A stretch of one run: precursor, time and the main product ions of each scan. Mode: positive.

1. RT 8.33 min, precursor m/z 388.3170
388.316; 1.000 | 370.811; 0.469 | 343.264; 0.441 | 374.134; 0.420 | 139.135; 0.413 | 136.073; 0.392 | 167.036; 0.392 | 274.125; 0.350 | 275.163; 0.336 | 386.346; 0.336 | 222.867; 0.329 | 129.098; 0.315 | 183.049; 0.308 | 107.030; 0.294

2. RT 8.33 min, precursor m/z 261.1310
261.132; 1.000 | 238.169; 0.293 | 204.051; 0.168 | 194.011; 0.164 | 189.083; 0.147 | 254.902; 0.112 | 90.875; 0.022 | 149.030; 0.022

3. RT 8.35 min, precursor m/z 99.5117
88.001; 1.000 | 88.049; 0.140 | 75.960; 0.120

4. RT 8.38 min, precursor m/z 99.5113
99.513; 1.000 | 97.013; 0.837 | 98.006; 0.631 | 89.001; 0.598

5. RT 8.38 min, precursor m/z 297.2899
297.291; 1.000 | 219.008; 0.580 | 214.101; 0.561 | 268.969; 0.533 | 98.104; 0.523 | 255.055; 0.523 | 256.913; 0.411 | 234.027; 0.402 | 279.212; 0.402 | 89.058; 0.374 | 233.231; 0.374 | 181.200; 0.346 | 237.072; 0.327 | 283.173; 0.318

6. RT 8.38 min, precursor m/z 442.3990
419.239; 1.000 | 254.252; 0.738 | 107.971; 0.689 | 238.209; 0.592 | 393.338; 0.592 | 259.081; 0.582 | 341.029; 0.573 | 374.308; 0.563 | 358.319; 0.544 | 225.075; 0.534 | 173.012; 0.524 | 175.008; 0.524 | 365.247; 0.524 | 401.356; 0.524

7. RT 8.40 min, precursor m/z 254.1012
172.096; 1.000 | 254.101; 0.346 | 139.988; 0.326 | 111.021; 0.178 | 209.170; 0.173 | 219.117; 0.148 | 87.063; 0.136 | 93.066; 0.134 | 235.193; 0.129 | 173.103; 0.118 | 116.970; 0.113 | 238.185; 0.113 | 194.077; 0.106 | 139.971; 0.099

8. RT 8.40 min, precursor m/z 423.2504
359.214; 1.000 | 191.005; 0.969 | 400.231; 0.945 | 341.206; 0.680 | 375.216; 0.656 | 419.239; 0.562 | 393.347; 0.547 | 156.016; 0.539 | 111.119; 0.508 | 189.047; 0.492 | 361.427; 0.484 | 224.105; 0.469 | 155.126; 0.461 | 186.994; 0.461

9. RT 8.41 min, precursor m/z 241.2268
241.226; 1.000 | 230.138; 0.845 | 97.099; 0.649 | 200.210; 0.639 | 115.962; 0.577 | 171.064; 0.567 | 199.050; 0.526 | 158.084; 0.505 | 181.096; 0.454 | 224.121; 0.423 | 172.096; 0.371

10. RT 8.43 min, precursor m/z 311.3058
311.304; 1.000 | 309.296; 0.258 | 161.075; 0.239 | 266.231; 0.234 | 249.089; 0.225 | 127.147; 0.206 | 197.083; 0.206 | 167.183; 0.196 | 271.257; 0.196 | 228.233; 0.177 | 275.203; 0.167 | 168.951; 0.163 | 252.085; 0.134 | 170.080; 0.110

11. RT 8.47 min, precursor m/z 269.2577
269.260; 1.000 | 224.029; 0.468 | 97.099; 0.427 | 253.210; 0.403 | 145.074; 0.387 | 190.991; 0.387 | 252.227; 0.379 | 101.071; 0.371 | 186.117; 0.355 | 212.081; 0.355 | 170.017; 0.347 | 172.092; 0.339 | 212.035; 0.314 | 234.073; 0.282

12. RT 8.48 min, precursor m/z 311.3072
311.306; 1.000 | 271.188; 0.574 | 265.106; 0.546 | 251.978; 0.481 | 239.080; 0.454 | 226.948; 0.435 | 227.210; 0.407 | 243.942; 0.407 | 192.110; 0.389 | 111.115; 0.380 | 194.191; 0.343 | 209.118; 0.343 | 185.075; 0.324 | 206.127; 0.296

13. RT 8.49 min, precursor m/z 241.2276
241.225; 1.000 | 167.108; 0.416 | 85.104; 0.314 | 172.087; 0.251 | 134.104; 0.227 | 193.159; 0.217 | 200.140; 0.208 | 239.137; 0.203 | 201.185; 0.193 | 224.232; 0.188 | 124.048; 0.159 | 199.090; 0.087 | 157.140; 0.053

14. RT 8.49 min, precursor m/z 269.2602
269.263; 1.000 | 213.134; 0.667 | 102.063; 0.657 | 186.139; 0.598 | 97.107; 0.539 | 196.169; 0.471 | 226.252; 0.451 | 107.064; 0.422 | 187.114; 0.363 | 203.053; 0.343 | 199.763; 0.284 | 203.113; 0.284 | 108.080; 0.255 | 150.054; 0.255

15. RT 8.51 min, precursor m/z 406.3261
406.330; 1.000 | 151.103; 0.291 | 250.173; 0.263 | 101.067; 0.228 | 130.067; 0.214 | 364.360; 0.214 | 141.126; 0.207 | 348.282; 0.207 | 333.317; 0.193 | 391.294; 0.186 | 226.952; 0.182 | 392.369; 0.179 | 172.111; 0.175 | 295.096; 0.175

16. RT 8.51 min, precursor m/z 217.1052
217.106; 1.000 | 200.083; 0.878 | 163.098; 0.708 | 99.094; 0.695 | 189.116; 0.659 | 90.975; 0.646 | 161.108; 0.537 | 195.980; 0.476 | 120.083; 0.427 | 176.111; 0.402 | 174.125; 0.122 | 171.931; 0.061

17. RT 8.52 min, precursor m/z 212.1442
212.146; 1.000 | 195.122; 0.350 | 130.085; 0.312 | 195.095; 0.306 | 167.052; 0.231 | 91.050; 0.213 | 136.131; 0.156 | 97.859; 0.031 | 168.105; 0.031 | 182.939; 0.031

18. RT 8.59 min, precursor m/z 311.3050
311.306; 1.000 | 222.070; 0.548 | 112.077; 0.387 | 99.054; 0.374 | 226.958; 0.361 | 252.875; 0.361 | 109.098; 0.355 | 200.867; 0.342 | 107.962; 0.316 | 255.096; 0.303 | 232.870; 0.277 | 269.305; 0.277 | 200.140; 0.271 | 211.142; 0.264

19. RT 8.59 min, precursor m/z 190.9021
130.087; 1.000 | 189.113; 0.414 | 87.043; 0.406 | 131.085; 0.331 | 167.960; 0.286

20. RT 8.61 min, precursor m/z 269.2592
269.259; 1.000 | 178.101; 0.175 | 186.117; 0.170 | 225.036; 0.167 | 139.152; 0.164 | 123.124; 0.161 | 251.209; 0.158 | 193.195; 0.126 | 172.098; 0.115 | 226.243; 0.103 | 162.099; 0.101 | 233.107; 0.049 | 80.958; 0.026 | 185.107; 0.014

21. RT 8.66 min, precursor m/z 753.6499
388.320; 1.000 | 389.323; 0.713 | 342.316; 0.227 | 289.153; 0.149 | 390.469; 0.142 | 622.418; 0.131 | 308.098; 0.127 | 344.811; 0.127 | 325.701; 0.124 | 347.819; 0.122 | 614.738; 0.122 | 583.009; 0.118 | 367.369; 0.116 | 751.441; 0.116

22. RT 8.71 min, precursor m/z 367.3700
367.371; 1.000 | 365.348; 0.832 | 323.366; 0.584 | 109.103; 0.544 | 172.103; 0.488 | 270.887; 0.456 | 315.308; 0.456 | 350.341; 0.448 | 252.067; 0.440 | 337.281; 0.432 | 278.253; 0.424 | 175.113; 0.416 | 185.885; 0.416 | 233.909; 0.416

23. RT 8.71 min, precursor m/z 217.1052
217.105; 1.000 | 82.943; 0.356 | 90.981; 0.340 | 133.929; 0.316 | 133.079; 0.237 | 190.148; 0.174 | 114.077; 0.166 | 147.088; 0.154 | 162.104; 0.138 | 127.985; 0.020

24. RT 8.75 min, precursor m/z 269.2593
101.055; 1.000 | 227.261; 0.871 | 171.098; 0.855 | 235.200; 0.855 | 186.115; 0.839 | 132.986; 0.823 | 120.087; 0.726 | 172.095; 0.694 | 212.116; 0.597 | 112.111; 0.452 | 230.144; 0.452 | 142.061; 0.419 | 177.200; 0.081

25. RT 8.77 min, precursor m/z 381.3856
320.334; 1.000 | 381.388; 0.948 | 338.190; 0.802 | 338.410; 0.792 | 109.102; 0.740 | 101.123; 0.646 | 364.316; 0.625 | 111.113; 0.594 | 159.096; 0.594 | 208.207; 0.594 | 280.303; 0.594 | 99.112; 0.583 | 166.156; 0.573 | 239.968; 0.573

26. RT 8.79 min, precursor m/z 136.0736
136.075; 1.000 | 109.079; 0.233 | 115.844; 0.025

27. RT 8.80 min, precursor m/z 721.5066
721.509; 1.000 | 190.047; 0.614 | 663.448; 0.570 | 718.685; 0.553 | 719.509; 0.553 | 439.200; 0.535 | 656.309; 0.500 | 350.338; 0.482 | 718.492; 0.465 | 342.327; 0.456 | 718.911; 0.438 | 262.131; 0.421 | 651.799; 0.421 | 259.911; 0.412

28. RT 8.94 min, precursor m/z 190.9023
149.082; 1.000 | 119.050; 0.823 | 130.091; 0.750 | 161.106; 0.706 | 130.065; 0.573 | 175.084; 0.573 | 145.099; 0.544 | 149.952; 0.500 | 190.903; 0.412

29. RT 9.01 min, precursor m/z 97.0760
97.076; 1.000 | 97.040; 0.403

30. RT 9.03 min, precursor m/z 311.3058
311.309; 1.000 | 239.150; 0.319 | 205.147; 0.266 | 201.048; 0.216 | 309.291; 0.209 | 220.970; 0.189 | 224.209; 0.189 | 254.282; 0.176 | 294.274; 0.166 | 207.206; 0.163 | 265.256; 0.150 | 175.951; 0.146 | 200.085; 0.146 | 89.060; 0.143

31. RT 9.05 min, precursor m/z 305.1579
305.159; 1.000 | 113.062; 0.292 | 303.141; 0.179 | 90.978; 0.167 | 238.914; 0.155 | 138.903; 0.152 | 147.110; 0.152 | 202.106; 0.143 | 80.944; 0.137 | 207.127; 0.137 | 257.102; 0.125 | 182.982; 0.122 | 249.147; 0.104 | 180.071; 0.092

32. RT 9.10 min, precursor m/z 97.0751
97.077; 1.000 | 79.025; 0.319

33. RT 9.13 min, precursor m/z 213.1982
213.198; 1.000 | 195.124; 0.763 | 101.037; 0.579 | 171.202; 0.491 | 174.102; 0.491 | 170.094; 0.342 | 152.037; 0.298

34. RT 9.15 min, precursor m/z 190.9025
130.088; 1.000 | 148.934; 0.635 | 174.102; 0.635 | 109.061; 0.619 | 120.967; 0.619 | 142.052; 0.555 | 134.068; 0.540 | 185.975; 0.508 | 128.010; 0.079

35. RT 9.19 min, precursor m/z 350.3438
350.345; 1.000 | 210.184; 0.082 | 133.110; 0.074 | 333.317; 0.074 | 128.125; 0.065 | 348.291; 0.052 | 97.101; 0.050 | 175.145; 0.049 | 162.069; 0.048 | 169.135; 0.048 | 289.144; 0.048 | 304.258; 0.048 | 155.050; 0.047 | 239.215; 0.046

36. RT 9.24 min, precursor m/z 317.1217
317.123; 1.000 | 107.967; 0.339 | 178.171; 0.333 | 90.977; 0.294 | 82.943; 0.288 | 257.060; 0.266 | 143.092; 0.237 | 270.898; 0.232 | 256.127; 0.226 | 255.107; 0.215 | 275.211; 0.192 | 151.026; 0.124 | 191.974; 0.102 | 250.983; 0.102

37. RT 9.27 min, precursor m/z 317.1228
317.122; 1.000 | 228.183; 0.437 | 148.935; 0.430 | 199.155; 0.377 | 102.091; 0.371 | 150.928; 0.364 | 259.204; 0.344 | 315.196; 0.305 | 230.088; 0.292 | 299.155; 0.285 | 184.890; 0.271 | 196.080; 0.238 | 314.128; 0.232 | 163.083; 0.225

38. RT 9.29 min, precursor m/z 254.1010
254.100; 1.000 | 172.100; 0.604 | 147.084; 0.367 | 238.140; 0.355 | 177.127; 0.337 | 174.078; 0.314 | 239.152; 0.308 | 240.786; 0.278 | 196.086; 0.260 | 113.035; 0.254 | 184.908; 0.249 | 185.977; 0.231 | 184.889; 0.225 | 141.129; 0.053

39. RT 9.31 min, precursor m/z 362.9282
226.953; 1.000 | 90.980; 0.856 | 158.965; 0.462 | 361.146; 0.406 | 220.096; 0.259 | 160.015; 0.243 | 226.981; 0.243 | 292.133; 0.243 | 296.304; 0.239 | 224.069; 0.215 | 290.135; 0.207 | 361.214; 0.203 | 162.193; 0.187 | 252.149; 0.187

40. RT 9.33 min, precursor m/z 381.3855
381.384; 1.000 | 379.307; 0.503 | 97.101; 0.476 | 338.343; 0.476 | 129.105; 0.462 | 226.953; 0.455 | 185.890; 0.441 | 210.098; 0.427 | 244.928; 0.400 | 365.321; 0.400 | 125.100; 0.393 | 284.215; 0.393 | 90.977; 0.359 | 341.357; 0.359

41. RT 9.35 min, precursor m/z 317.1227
317.121; 1.000 | 190.950; 0.339 | 200.873; 0.328 | 228.170; 0.291 | 150.930; 0.275 | 229.033; 0.265 | 257.159; 0.259 | 244.095; 0.249 | 148.936; 0.243 | 208.900; 0.233 | 107.066; 0.228 | 82.945; 0.222 | 184.886; 0.222 | 80.947; 0.217

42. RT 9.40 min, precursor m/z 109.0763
109.074; 1.000 | 90.505; 0.560 | 82.211; 0.480

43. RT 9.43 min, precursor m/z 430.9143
158.964; 1.000 | 226.951; 0.836 | 294.951; 0.363 | 97.099; 0.313 | 218.923; 0.313 | 133.084; 0.299 | 249.187; 0.299 | 174.987; 0.293 | 161.078; 0.289 | 301.173; 0.274 | 173.044; 0.264 | 272.211; 0.259 | 297.177; 0.254 | 362.927; 0.254

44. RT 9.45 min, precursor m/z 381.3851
381.386; 1.000 | 379.299; 0.220 | 338.351; 0.185 | 166.169; 0.167 | 243.945; 0.167 | 83.084; 0.151 | 95.086; 0.145 | 107.961; 0.140 | 310.301; 0.137 | 212.120; 0.132 | 196.863; 0.129 | 111.077; 0.126 | 194.189; 0.124 | 226.962; 0.118

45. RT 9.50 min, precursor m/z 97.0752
97.076; 1.000 | 97.144; 0.079 | 97.193; 0.074

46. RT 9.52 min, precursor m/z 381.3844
338.341; 1.000 | 381.386; 0.774 | 135.117; 0.507 | 226.948; 0.423 | 244.943; 0.423 | 301.145; 0.416 | 184.883; 0.366 | 207.174; 0.352 | 351.190; 0.352 | 111.113; 0.338 | 196.203; 0.338 | 282.277; 0.338 | 93.069; 0.331 | 158.964; 0.331

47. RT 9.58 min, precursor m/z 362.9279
226.952; 1.000 | 361.149; 0.681 | 90.976; 0.554 | 158.963; 0.395 | 295.099; 0.250 | 277.213; 0.210 | 176.975; 0.196 | 92.980; 0.192 | 188.930; 0.192 | 279.096; 0.185 | 168.177; 0.181 | 151.091; 0.174 | 361.219; 0.174 | 322.362; 0.170

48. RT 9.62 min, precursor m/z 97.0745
97.075; 1.000 | 81.585; 0.069

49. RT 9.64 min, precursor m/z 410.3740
410.373; 1.000 | 338.343; 0.471 | 408.360; 0.409 | 271.984; 0.404 | 90.980; 0.373 | 358.308; 0.368 | 318.280; 0.342 | 133.107; 0.337 | 216.924; 0.337 | 199.179; 0.332 | 349.357; 0.316 | 375.348; 0.316 | 378.332; 0.306 | 368.408; 0.301

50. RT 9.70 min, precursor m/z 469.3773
469.376; 1.000 | 226.964; 0.200 | 257.257; 0.178 | 326.886; 0.166 | 339.339; 0.164 | 336.160; 0.152 | 234.895; 0.149 | 268.112; 0.142 | 262.958; 0.139 | 287.175; 0.139 | 467.417; 0.132 | 129.103; 0.130 | 200.971; 0.130 | 427.198; 0.130

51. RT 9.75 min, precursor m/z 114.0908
114.091; 1.000 | 114.121; 0.070 | 114.160; 0.027 | 114.259; 0.022

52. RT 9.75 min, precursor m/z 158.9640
90.975; 1.000 | 134.975; 0.162 | 100.080; 0.129 | 95.095; 0.076 | 91.071; 0.070 | 139.988; 0.049

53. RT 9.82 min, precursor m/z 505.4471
232.897; 1.000 | 371.160; 0.736 | 320.878; 0.717 | 124.087; 0.642 | 271.889; 0.594 | 373.216; 0.576 | 499.333; 0.576 | 85.099; 0.557 | 503.822; 0.557 | 128.951; 0.528 | 226.949; 0.528 | 384.118; 0.490 | 175.036; 0.481 | 376.168; 0.481

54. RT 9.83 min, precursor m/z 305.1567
305.156; 1.000 | 90.979; 0.153 | 113.058; 0.123 | 123.020; 0.123 | 265.044; 0.123 | 247.185; 0.116 | 247.122; 0.105 | 303.136; 0.091 | 91.050; 0.089 | 107.966; 0.087 | 246.164; 0.087 | 249.130; 0.087 | 264.265; 0.087 | 287.104; 0.080

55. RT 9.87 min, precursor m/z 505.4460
183.210; 1.000 | 224.079; 1.000 | 467.352; 0.748 | 82.990; 0.684 | 120.087; 0.642 | 305.232; 0.631 | 90.978; 0.600 | 417.201; 0.589 | 252.904; 0.579 | 265.190; 0.579 | 297.292; 0.558 | 468.103; 0.558 | 124.092; 0.547 | 270.265; 0.547

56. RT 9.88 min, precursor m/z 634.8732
226.952; 1.000 | 430.917; 0.334 | 498.893; 0.275 | 270.978; 0.272 | 239.084; 0.261 | 563.205; 0.244 | 362.926; 0.213 | 468.529; 0.209 | 120.986; 0.202 | 272.955; 0.199 | 455.945; 0.199 | 158.965; 0.195 | 184.886; 0.195 | 378.388; 0.192

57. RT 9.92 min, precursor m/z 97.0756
97.076; 1.000 | 75.633; 0.245 | 92.498; 0.245

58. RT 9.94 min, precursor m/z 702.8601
226.953; 1.000 | 430.912; 0.419 | 362.929; 0.261 | 158.966; 0.226 | 90.982; 0.175 | 294.938; 0.156 | 225.077; 0.139 | 163.036; 0.130 | 206.775; 0.120 | 567.898; 0.118 | 260.898; 0.115 | 368.880; 0.111 | 432.370; 0.103 | 481.293; 0.102

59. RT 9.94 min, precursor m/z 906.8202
226.948; 1.000 | 90.974; 0.464 | 770.847; 0.391 | 430.994; 0.291 | 430.908; 0.260 | 174.936; 0.245 | 392.364; 0.241 | 302.214; 0.234 | 634.875; 0.234 | 382.059; 0.218 | 494.215; 0.218 | 244.933; 0.211 | 294.933; 0.211 | 703.866; 0.207

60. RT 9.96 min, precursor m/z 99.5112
88.003; 1.000 | 97.008; 0.604 | 89.000; 0.291 | 98.005; 0.253 | 74.936; 0.154 | 97.028; 0.151 | 90.860; 0.148 | 78.998; 0.140 | 92.949; 0.121 | 97.953; 0.111

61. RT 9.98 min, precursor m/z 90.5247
88.021; 1.000 | 79.017; 0.478 | 87.004; 0.102 | 86.012; 0.052 | 89.003; 0.052 | 89.022; 0.052 | 76.935; 0.044

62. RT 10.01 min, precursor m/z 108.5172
87.002; 1.000 | 98.015; 0.758 | 104.032; 0.302 | 96.009; 0.297 | 90.947; 0.275 | 100.020; 0.253 | 95.029; 0.236 | 100.088; 0.170 | 89.007; 0.154 | 96.976; 0.126 | 99.048; 0.104 | 95.006; 0.060 | 97.888; 0.060

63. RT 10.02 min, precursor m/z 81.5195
79.016; 1.000

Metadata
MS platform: maXis
Method: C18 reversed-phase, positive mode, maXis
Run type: blank
Dataset: Skin of the Hadza - C18-LC-MS/MS Positive Polarity
Tags: food, honey, plants, environment
